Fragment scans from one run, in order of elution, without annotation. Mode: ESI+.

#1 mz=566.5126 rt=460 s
m/z	intensidade
81.0431	27
95.0605	23
96.0539	24
105.0450	40
108.0552	49
111.0932	24
119.0639	24
133.0801	39
135.0935	21
147.0954	45
161.1116	22
219.1942	36
247.2250	27
254.2339	26
259.2289	106
260.2304	36
264.2570	42
272.2472	127
276.2563	1000
277.2581	256
278.2578	19
282.2650	43
294.2690	128
295.2736	24
310.2990	79
311.2686	24
311.3015	36
338.2968	28
350.2927	55
368.3069	82
369.3087	21
530.4943	52
531.4967	25
548.5031	33
563.4545	31
564.4604	22

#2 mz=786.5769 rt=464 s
m/z	intensidade
86.0695	26
95.0620	29
109.0770	28
151.0907	22
184.0555	1000
185.0586	63
199.0029	26
239.2210	89
245.2117	65
257.2281	29
263.2242	68
313.2632	708
314.2653	104
337.2639	539
338.2686	126
415.2609	24
483.2919	27
507.2897	27
511.2855	263
512.2817	28
513.2987	25
535.2827	349
536.2933	87
575.5044	309
576.5098	99
577.5057	28
615.4935	138
616.4933	24
620.5195	49
621.5266	40
657.5225	34
701.4987	23
727.5272	23
739.4302	26
783.5809	24
784.5856	94

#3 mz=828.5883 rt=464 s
m/z	intensidade
83.0585	80
95.0608	50
123.0970	59
133.0836	47
179.1579	54
257.2346	73
263.2247	84
313.2630	1000
314.2659	271
337.2651	863
338.2708	154
489.2963	54
575.5022	423
576.5163	258
577.5129	48
745.5402	147
825.6633	45

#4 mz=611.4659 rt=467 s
m/z	intensidade
123.0199	86
165.0733	70
181.1036	56
203.0914	68
282.2701	169
310.3008	89
319.1960	56
331.2161	452
332.2213	145
609.3304	53
609.4354	57
611.4645	1000

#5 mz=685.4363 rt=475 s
m/z	intensidade
123.0954	53
135.0920	46
575.5008	46
683.6262	88
685.4355	1000

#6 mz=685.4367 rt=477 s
m/z	intensidade
424.1897	58
620.5122	118
683.5558	56
685.4366	1000

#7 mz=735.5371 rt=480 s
m/z	intensidade
134.9578	102
154.9873	42
187.0186	297
299.2242	563
300.2292	106
301.2385	37
463.2750	1000
464.2817	877
465.2872	243
599.4969	54
621.4851	106
720.5695	106
721.5771	59
732.6188	55
733.4997	95
733.5560	103

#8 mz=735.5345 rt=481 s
m/z	intensidade
134.9588	85
187.0180	221
189.0190	39
299.2220	602
300.2259	166
459.1728	38
460.3579	35
463.2754	1000
464.2845	896
465.2860	203
474.3756	46
622.5313	44
635.4621	38
637.4664	38
675.4695	35
720.5762	136
721.5760	41
732.5287	36
732.5991	42
733.4755	58
733.5605	35
735.5310	252

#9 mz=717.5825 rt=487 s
m/z	intensidade
123.0179	43
189.1146	42
255.0995	39
435.3184	1000
436.3185	213
437.3290	111
438.3324	79
461.2072	47
462.2044	36
595.4803	38
599.5023	56
601.5174	45
621.4824	62
623.4977	42
641.6201	35
700.5509	34
715.4257	37
715.5372	55
717.5890	98

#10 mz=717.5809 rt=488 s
m/z	intensidade
124.9130	73
261.2080	44
305.2394	51
435.3215	1000
436.3211	298
437.1971	63
437.3293	78
438.3317	41
442.2479	45
461.2035	99
599.4944	79
600.5040	67
601.5153	104
602.5154	43
607.3975	45
617.4614	75
618.4563	68
621.4845	70
623.5074	43
714.6017	49
715.4337	52
715.5193	60
717.5754	203

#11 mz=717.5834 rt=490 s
m/z	intensidade
120.9434	106
149.1161	42
305.2323	78
435.3174	1000
436.3214	364
437.1954	81
437.3320	112
461.1981	101
599.4927	49
601.5145	126
602.5176	81
617.4553	87
623.5027	151
697.5755	45
714.6025	46
715.4271	43
717.5768	176

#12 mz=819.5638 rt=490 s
m/z	intensidade
535.2872	99
535.4227	23
536.2870	19
539.3232	46
604.5397	15
643.5178	48
644.5209	30
685.5305	19
731.5436	16
817.5016	19
817.6769	27
819.5665	1000

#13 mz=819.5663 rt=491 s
m/z	intensidade
473.2843	15
507.2982	13
535.2858	108
536.2936	42
537.2894	13
539.3146	66
643.5271	27
644.5258	17
645.5433	19
685.5421	19
817.6858	22
819.5626	1000

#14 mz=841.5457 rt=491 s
m/z	intensidade
557.2665	151
561.3029	136
838.6382	44
839.6576	69
841.5445	1000

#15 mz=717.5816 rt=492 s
m/z	intensidade
124.9165	58
135.0983	67
263.2261	52
435.3174	1000
436.3210	219
437.3369	117
438.3346	141
453.3272	52
461.1992	90
599.5093	81
601.5227	174
617.4554	74
618.4626	102
621.4880	50
623.5112	152
714.6089	71
715.3820	56
715.4258	70
715.5819	51
717.5801	156

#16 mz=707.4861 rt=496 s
m/z	intensidade
406.3064	39
495.2622	148
551.3271	167
552.3233	56
607.3931	153
608.3875	69
609.4019	40
639.4985	1000
640.4971	463
641.5020	88
648.5461	42
663.4562	109
705.5415	72

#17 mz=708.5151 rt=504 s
m/z	intensidade
81.0049	43
123.0159	43
175.0083	55
383.1434	63
439.1974	190
495.2637	901
496.2687	249
497.2705	54
551.3256	941
552.3300	444
553.3381	63
607.3908	1000
608.3953	414
609.4052	119
663.4542	736
664.4560	346
665.4625	112
705.5190	40
705.5737	77
706.6007	90
708.5218	80

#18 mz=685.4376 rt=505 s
m/z	intensidade
685.3182	7
685.4376	1000
685.5921	5

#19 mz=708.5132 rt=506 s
m/z	intensidade
327.0573	15
383.1361	15
439.1977	102
440.2049	42
495.2626	861
496.2657	272
497.2713	51
498.2731	20
551.3253	975
552.3336	299
553.3333	72
607.3903	1000
608.3957	460
609.3992	72
663.4543	771
664.4570	431
665.4636	112
705.5887	17
708.5186	42

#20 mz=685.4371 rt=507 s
m/z	intensidade
685.4363	1000

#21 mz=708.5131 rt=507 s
m/z	intensidade
175.0172	11
363.1606	12
439.2019	151
440.2024	72
495.2624	886
496.2665	276
497.2650	52
498.2655	14
551.3263	1000
552.3311	417
553.3296	67
554.3377	16
606.3677	12
607.3913	904
608.3944	459
609.3966	88
663.4536	833
664.4596	427
665.4593	76
705.5495	14
708.5101	34

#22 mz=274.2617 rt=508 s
m/z	intensidade
88.0488	97
102.0680	84
230.1264	63
256.2473	110
257.2515	46
274.2622	1000

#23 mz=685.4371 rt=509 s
m/z	intensidade
685.4370	1000

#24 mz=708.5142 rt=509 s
m/z	intensidade
383.1309	13
439.1967	147
440.2025	45
495.2620	795
496.2665	280
497.2709	39
551.3254	1000
552.3287	347
553.3314	78
607.3904	844
608.3936	397
609.3966	93
610.4162	11
663.4556	710
664.4574	394
665.4623	85
666.4655	16
708.5168	23

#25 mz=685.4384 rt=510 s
m/z	intensidade
685.4382	1000

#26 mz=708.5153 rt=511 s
m/z	intensidade
383.1346	27
439.1983	128
440.2016	32
495.2630	775
496.2662	240
497.2718	30
551.3274	1000
552.3291	360
553.3332	75
607.3911	934
608.3954	451
609.3962	82
610.4055	14
663.4540	768
664.4597	404
665.4615	80
666.4641	16
708.5146	22

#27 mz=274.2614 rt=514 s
m/z	intensidade
70.0352	53
88.0489	228
102.0651	58
191.0679	54
255.2386	68
256.2456	171
257.2552	51
274.2610	1000

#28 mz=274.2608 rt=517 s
m/z	intensidade
102.0657	49
106.0627	112
256.2529	114
274.2608	1000

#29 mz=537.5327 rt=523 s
m/z	intensidade
254.2367	11
264.2556	12
281.2840	171
282.2677	1000
283.2704	239
284.2743	27
299.2944	245
300.2970	53
311.2834	11
534.3683	11
535.2917	15
535.3811	11
537.5320	33

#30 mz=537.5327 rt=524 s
m/z	intensidade
256.2495	13
281.2832	187
282.2672	1000
283.2703	231
284.2779	15
299.2940	192
300.3006	47
310.3018	23
311.2865	11
499.2656	13
519.5208	10
535.3607	15
537.5350	41

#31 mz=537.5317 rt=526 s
m/z	intensidade
251.1101	24
262.2364	25
281.2834	149
282.2669	1000
283.2710	71
284.2755	32
299.2951	190
300.2920	52
311.2815	62
535.3107	28

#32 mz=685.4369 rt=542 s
m/z	intensidade
123.0184	26
337.1637	25
682.6459	31
683.6138	29
685.4362	1000

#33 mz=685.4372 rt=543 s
m/z	intensidade
175.0202	24
180.0533	25
216.8965	28
363.0648	25
426.3926	36
683.4252	36
683.6259	48
685.4396	1000

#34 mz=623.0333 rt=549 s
m/z	intensidade
204.9563	83
272.9232	36
331.9512	44
351.9525	70
353.9471	60
373.9522	39
393.9658	271
395.9478	49
413.9720	67
415.9675	126
455.9780	195
457.9897	49
475.9910	196
477.9836	327
540.0020	706
541.0199	63
558.0135	269
621.4180	87
623.0322	1000

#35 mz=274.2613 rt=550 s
m/z	intensidade
106.0613	155
123.0563	54
205.0479	59
230.2345	55
254.2394	84
256.2474	192
274.2604	1000

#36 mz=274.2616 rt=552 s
m/z	intensidade
88.0477	56
106.0628	116
205.0488	40
230.1223	91
254.2337	48
256.2500	165
257.2563	59
274.2610	1000

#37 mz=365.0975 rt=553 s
m/z	intensidade
90.9501	178
158.9444	175
162.0353	72
182.9856	55
203.0331	218
365.0977	1000

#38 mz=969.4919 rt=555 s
m/z	intensidade
158.9447	19
198.9584	104
200.9341	24
226.9362	62
278.9276	65
286.9821	17
337.2619	95
338.2643	19
362.9178	37
365.0942	17
370.9790	23
430.9081	17
456.8369	16
461.1992	342
462.2024	63
463.2098	22
479.2101	96
513.2563	24
535.2435	26
553.2487	445
554.2520	89
555.2563	22
615.2070	355
616.2092	77
617.2242	21
633.2187	170
634.2187	40
635.2209	17
637.1802	16
806.5583	16
951.4973	35
952.4718	21
953.4900	15
966.4712	21
967.4697	55
969.4903	1000

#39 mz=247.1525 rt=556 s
m/z	intensidade
83.0325	52
107.0364	77
124.0637	1000
125.0676	69
148.0647	233
149.0672	19
165.0932	122
166.0952	16
189.0956	36
206.1227	13

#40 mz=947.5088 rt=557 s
m/z	intensidade
158.9450	27
176.9739	32
194.9860	32
200.9341	13
226.9374	29
256.9436	106
274.9593	111
286.9795	16
336.9125	14
337.2665	342
338.2694	88
339.2725	42
340.2807	13
348.9956	140
377.2606	21
439.2154	60
440.2205	16
513.2552	61
531.2684	157
532.2701	49
533.2811	24
593.2251	156
594.2281	45
599.4958	28
611.2339	454
612.2396	117
613.2433	28
685.2756	41
688.6125	17
881.5193	42
882.5273	13
929.4926	71
930.4929	20
943.4765	13
945.4910	42
947.5091	1000

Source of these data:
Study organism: Several mushrooms species
Instrument: impact HD
Setting: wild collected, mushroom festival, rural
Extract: methanol
Material: mushroom fruiting body tissue
Dataset: Mount Pisgah Mushrooms 2019 Samples
